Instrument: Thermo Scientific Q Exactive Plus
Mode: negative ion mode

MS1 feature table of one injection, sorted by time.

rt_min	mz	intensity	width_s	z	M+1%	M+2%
11.27	576.403	9.8e4	3	1	38	-
11.27	420.059	7.3e4	3	-	-	-
11.28	553.322	1.7e5	3	-	-	-
11.28	395.245	8.6e4	4	1	20	-
11.28	402.197	7.8e4	3	1	29	-
11.29	473.253	3.7e5	3	1	27	-
11.29	490.282	1.6e5	3	1	27	-
11.29	412.181	1.4e5	3	1	23	-
11.29	811.562	1.3e5	2	1	45	-
11.29	441.242	9.1e4	2	1	29	24
11.30	465.323	1.4e5	3	1	35	-
11.30	470.222	1.4e5	3	1	33	-
11.31	495.298	8.2e4	4	1	37	-
11.31	533.314	7.5e4	3	1	37	-
11.32	392.231	8.1e4	7	1	32	-
11.33	621.295	3.1e5	3	1	34	-
11.33	475.270	9.1e4	3	1	23	-
11.33	583.297	7.5e4	3	1	34	-
11.34	469.077	8.0e5	3	1	21	4
11.34	464.085	3.6e5	3	1	23	-
11.34	486.067	3.3e5	3	1	19	-
11.34	121.030	2.6e5	15	1	9	-
11.34	501.014	1.8e5	3	1	28	-
11.34	508.088	1.6e5	3	1	28	-
11.34	803.209	1.5e5	2	-	-	-
11.34	825.192	9.8e4	3	1	45	-
11.34	486.105	9.2e4	3	1	30	-
11.34	537.065	8.2e4	4	1	21	-
11.35	517.286	9.4e4	3	1	30	-
11.35	569.336	9.2e4	3	-	-	-
11.35	551.270	7.4e4	4	1	27	-
11.36	499.329	5.9e5	3	1	30	5
11.36	536.325	3.8e5	2	1	30	-
11.36	485.223	1.1e5	3	1	28	-
11.36	437.277	1.1e5	11	-	-	-
11.36	655.354	9.7e4	4	1	46	-
11.36	439.284	8.0e4	4	-	-	-
11.37	464.184	1.0e5	3	-	-	-
11.38	594.263	1.8e5	2	2	68	-
11.39	443.213	1.1e5	6	1	28	-
